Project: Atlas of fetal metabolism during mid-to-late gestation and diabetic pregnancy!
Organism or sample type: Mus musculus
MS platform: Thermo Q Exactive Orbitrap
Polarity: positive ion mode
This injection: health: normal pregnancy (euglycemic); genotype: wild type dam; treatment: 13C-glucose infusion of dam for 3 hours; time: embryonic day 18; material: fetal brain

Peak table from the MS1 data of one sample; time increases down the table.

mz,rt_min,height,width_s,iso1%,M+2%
269.1603,3.16,2.9e4,46,-,-
305.0850,3.16,1.9e4,36,-,-
396.9152,3.16,1.6e4,59,-,-
430.2208,3.16,1.2e4,33,-,-
234.1607,3.21,2.0e5,53,13,-
151.0613,3.21,1.8e5,42,6,-
219.1337,3.21,1.2e5,52,-,-
312.1296,3.21,8.2e4,46,14,-
206.0810,3.21,7.2e4,36,-,-
260.1601,3.21,5.3e4,52,-,-
98.0232,3.21,2.9e4,13,-,-
113.0712,3.21,1.9e4,36,-,-
170.0811,3.21,1.6e4,59,-,-
252.0480,3.21,1.4e4,59,-,-
225.0901,3.21,1.3e4,23,-,-
284.1963,3.21,1.2e4,49,-,-
110.0715,3.21,1.0e4,43,-,-
232.1420,3.21,1.0e4,30,-,-
274.1645,3.21,9.9e3,36,-,-
220.0821,3.27,2.0e5,16,-,-
220.1558,3.27,1.5e5,16,-,-
212.1313,3.27,7.2e4,27,-,-
224.0913,3.27,3.9e4,46,-,-
169.0607,3.27,3.8e4,42,-,-
164.0374,3.27,2.9e4,46,-,-
279.1010,3.27,1.4e4,68,-,-
241.1154,3.27,1.1e4,23,-,-
317.1535,3.27,1.1e4,97,-,-
220.1498,3.32,1.3e5,19,-,-
245.1123,3.32,9.2e4,39,-,-
212.0632,3.32,9.1e4,43,-,-
113.0348,3.32,4.7e4,43,-,-
329.0044,3.32,2.7e4,145,-,-
220.1417,3.32,2.6e4,23,-,-
221.0348,3.32,2.1e4,42,-,-
208.1181,3.32,2.1e4,72,-,-
241.0928,3.32,2.0e4,36,-,-
242.0007,3.32,1.7e4,39,-,-
271.1134,3.32,1.4e4,32,-,-
171.0529,3.32,1.1e4,22,-,-
248.1126,3.32,9.6e3,32,-,-
453.1869,3.38,1.2e5,51,-,-
479.1912,3.38,4.7e4,45,-,-
265.1753,3.38,4.3e4,45,-,-
294.1442,3.38,2.0e4,49,-,-
166.0498,3.38,1.4e4,32,-,-
240.1699,3.38,1.2e4,45,-,-
400.8864,3.38,1.2e4,59,-,-
225.1228,3.38,1.2e4,97,-,-
412.2046,3.38,9.1e3,26,-,-
258.0734,3.43,1.9e5,45,12,6
221.1155,3.43,8.8e4,48,-,-
220.1352,3.43,5.1e4,51,-,-
220.0775,3.43,3.4e4,16,-,-
223.1076,3.43,2.1e4,39,-,-
391.9599,3.43,1.9e4,72,-,-
253.2632,3.43,1.7e4,42,-,-
154.9901,3.43,1.6e4,55,-,-
262.1433,3.43,1.6e4,106,-,-
242.2012,3.43,1.4e4,29,-,-
254.1017,3.43,1.3e4,39,-,-
475.1685,3.43,1.2e4,26,-,-
447.2133,3.43,1.1e4,25,-,-
76.0399,3.43,9.7e3,36,-,-
288.2527,3.43,8.9e3,36,-,-
228.2684,3.48,5.8e4,42,-,-
264.0814,3.48,5.5e4,39,-,-
220.0691,3.48,4.5e4,35,-,-
223.1247,3.48,2.7e4,48,-,-
220.1684,3.48,2.6e4,26,-,-
134.0600,3.48,2.1e4,23,-,-
185.1000,3.48,1.8e4,45,-,-
261.0281,3.48,1.7e4,49,-,-
415.2103,3.48,1.6e4,91,-,-
191.1026,3.48,1.6e4,35,-,-
384.2201,3.48,1.3e4,58,-,-
212.1486,3.48,1.2e4,19,-,-
220.1287,3.54,2.0e5,48,-,-
220.0282,3.54,1.5e5,41,-,-
212.0113,3.54,6.9e4,19,-,-
220.1610,3.54,6.0e4,55,-,-
212.1749,3.54,6.0e4,13,-,-
313.1751,3.54,5.3e4,148,-,-
257.1125,3.54,3.9e4,42,-,-
314.0911,3.54,2.4e4,41,-,-
365.2062,3.54,2.3e4,129,-,-
434.0377,3.54,2.1e4,142,-,-
191.0483,3.54,2.0e4,39,-,-
269.1004,3.54,2.0e4,35,-,-
223.0960,3.54,1.8e4,136,-,-
262.1926,3.54,1.6e4,48,-,-
83.0489,3.54,1.5e4,39,-,-
316.1497,3.54,1.5e4,46,-,-
405.1987,3.54,1.4e4,88,-,-
446.0321,3.54,1.0e4,19,-,-
198.1235,3.54,9.9e3,38,-,-
73.0654,3.54,8.5e3,29,-,-
228.2319,3.59,1.6e5,45,14,-
242.1122,3.59,8.3e4,35,-,-
390.2227,3.59,5.9e4,51,21,-
